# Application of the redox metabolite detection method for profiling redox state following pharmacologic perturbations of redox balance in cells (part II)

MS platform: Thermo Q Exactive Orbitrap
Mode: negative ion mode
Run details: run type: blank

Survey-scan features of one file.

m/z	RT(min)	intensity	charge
242.221	15.77	1.8e4	-
236.174	15.77	1.7e4	-
438.830	15.77	1.7e4	-
494.824	15.77	1.6e4	-
213.114	15.77	1.6e4	-
328.900	15.77	1.5e4	-
298.890	15.77	1.4e4	-
210.918	15.81	2.0e4	-
149.061	15.81	1.7e4	-
201.077	15.81	1.3e4	-
316.888	15.84	2.2e4	-
180.952	15.84	2.0e4	-
414.858	15.84	1.8e4	-
163.040	15.84	1.7e4	-
342.873	15.84	1.7e4	-
296.894	15.84	1.4e4	-
206.047	15.88	2.1e4	-
207.139	15.88	2.1e4	-
116.960	15.88	1.9e4	-
207.103	15.88	1.6e4	-
221.155	15.88	1.6e4	-
418.834	15.88	1.5e4	-
454.845	15.92	2.5e4	-
93.019	15.92	2.5e4	-
139.077	15.92	2.0e4	-
88.040	15.92	2.0e4	-
125.097	15.92	2.0e4	-
231.006	15.92	1.9e4	-
121.066	15.92	1.8e4	-
292.192	15.92	1.8e4	-
169.135	15.92	1.7e4	-
436.838	15.92	1.6e4	-
111.020	15.92	1.5e4	-
298.941	15.92	1.5e4	-
130.096	15.92	1.5e4	-
228.928	15.95	2.3e4	-
235.134	15.95	2.0e4	-
89.043	15.95	1.9e4	-
166.041	15.95	1.6e4	-
97.030	15.95	1.3e4	-
340.898	15.95	1.3e4	-
576.781	15.99	1.8e4	-
92.025	15.99	1.7e4	-
235.155	15.99	1.5e4	-
376.860	16.02	2.6e4	-
298.047	16.02	2.2e4	-
137.941	16.02	2.1e4	-
221.182	16.02	2.0e4	-
197.155	16.02	1.9e4	-
151.077	16.02	1.9e4	-
290.897	16.02	1.6e4	-
268.920	16.06	2.8e4	-
125.061	16.06	2.5e4	-
96.978	16.06	2.4e4	-
114.020	16.06	2.0e4	-
163.040	16.06	1.5e4	-
260.893	16.06	1.3e4	-
114.952	16.06	1.3e4	-
378.850	16.08	2.2e4	-
288.070	16.10	2.3e4	-
163.077	16.10	2.0e4	-
117.056	16.10	2.0e4	-
432.863	16.10	1.7e4	-
116.960	16.10	1.7e4	-
370.857	16.10	1.7e4	-
306.922	16.10	1.6e4	-
211.145	16.10	1.6e4	-
492.872	16.10	1.5e4	-
194.082	16.13	2.9e4	-
93.019	16.13	2.5e4	-
133.066	16.13	2.5e4	-
182.964	16.13	1.8e4	-
97.030	16.13	1.7e4	-
239.129	16.13	1.7e4	-
141.056	16.17	2.4e4	-
105.056	16.17	2.4e4	-
314.899	16.17	2.2e4	-
392.877	16.17	2.0e4	-
307.213	16.17	1.5e4	-
232.937	16.21	2.7e4	-
143.035	16.21	2.2e4	-
236.125	16.21	2.0e4	-
230.917	16.21	1.9e4	-
137.941	16.21	1.8e4	-
316.908	16.21	1.7e4	-
116.080	16.24	2.8e4	-
191.129	16.24	2.1e4	-
310.890	16.24	1.9e4	-
221.082	16.24	1.8e4	-
183.139	16.24	1.8e4	-
490.875	16.24	1.6e4	-
258.929	16.24	1.6e4	-
125.024	16.24	1.6e4	-
256.891	16.24	1.5e4	-
414.883	16.24	1.3e4	-
258.891	16.28	2.3e4	-
149.061	16.28	2.0e4	-
429.034	16.28	2.0e4	-
151.077	16.28	1.8e4	-
348.861	16.28	1.6e4	-
212.907	16.28	1.5e4	-
462.994	16.28	1.5e4	-
366.901	16.28	1.4e4	-
576.781	16.28	1.3e4	-
178.976	16.32	2.3e4	-
438.828	16.32	1.8e4	-
418.832	16.32	1.7e4	-
242.176	16.32	1.6e4	-
436.866	16.32	1.3e4	-
166.051	16.35	3.0e4	-
107.934	16.35	3.0e4	-
218.905	16.35	2.5e4	-
131.071	16.35	2.2e4	-
145.087	16.35	2.2e4	-
92.025	16.35	1.8e4	-
88.040	16.35	1.8e4	-
338.870	16.35	1.7e4	-
184.968	16.35	1.3e4	-
265.148	16.37	1.7e4	-
356.881	16.39	2.8e4	-
137.987	16.39	1.9e4	-
137.941	16.39	1.8e4	-
432.865	16.39	1.6e4	-
168.050	16.39	1.5e4	-
376.899	16.39	1.5e4	-
272.917	16.39	1.4e4	-
173.970	16.43	2.7e4	-
191.129	16.43	1.6e4	-
238.109	16.43	1.6e4	-
207.139	16.46	2.0e4	-
412.863	16.46	1.8e4	-
119.050	16.46	1.5e4	-
231.176	16.46	1.5e4	-
236.174	16.46	1.5e4	-
174.947	16.46	1.5e4	-
227.166	16.46	1.5e4	-
192.103	16.46	1.3e4	-
334.898	16.48	2.2e4	-
76.982	16.50	2.2e4	-
93.001	16.50	2.1e4	-
85.004	16.50	1.8e4	-
210.918	16.50	1.8e4	-
231.006	16.50	1.6e4	-
239.129	16.50	1.5e4	-
206.047	16.54	2.0e4	-
207.103	16.54	1.9e4	-
172.983	16.54	1.8e4	-
221.182	16.54	1.7e4	-
292.192	16.54	1.7e4	-
472.843	16.54	1.4e4	-
256.915	16.54	1.3e4	-
272.930	16.57	2.6e4	-
310.889	16.57	1.7e4	-
360.896	16.57	1.6e4	-
175.950	16.57	1.6e4	-
243.160	16.57	1.4e4	-
166.041	16.61	2.0e4	-
492.834	16.61	1.6e4	-
340.204	16.61	1.4e4	-
288.907	16.65	2.4e4	-
191.129	16.65	1.9e4	-
238.910	16.65	1.8e4	-
328.888	16.65	1.7e4	-
293.916	16.65	1.4e4	-
472.843	16.65	1.3e4	-
344.920	16.68	2.2e4	-
163.077	16.68	1.7e4	-
334.906	16.68	1.7e4	-
290.896	16.68	1.7e4	-
172.958	16.68	1.3e4	-
265.148	16.70	1.5e4	-
414.871	16.72	2.3e4	-
216.934	16.72	2.0e4	-
93.018	16.72	1.9e4	-
218.905	16.72	1.8e4	-
247.170	16.72	1.7e4	-
180.952	16.72	1.7e4	-
299.044	16.72	1.6e4	-
366.941	16.72	1.4e4	-
181.087	16.72	1.4e4	-
336.882	16.75	2.3e4	-
376.860	16.75	2.0e4	-
141.056	16.75	1.8e4	-
352.885	16.75	1.7e4	-
308.058	16.75	1.6e4	-
270.910	16.75	1.6e4	-
282.906	16.75	1.5e4	-
89.043	16.75	1.4e4	-
227.072	16.79	2.6e4	-
96.977	16.79	2.3e4	-
173.082	16.79	2.3e4	-
172.106	16.79	1.9e4	-
145.087	16.79	1.9e4	-
396.873	16.79	1.5e4	-
221.155	16.83	2.0e4	-
197.097	16.83	1.8e4	-
184.968	16.83	1.7e4	-
318.877	16.83	1.6e4	-
238.109	16.83	1.6e4	-
194.947	16.83	1.6e4	-
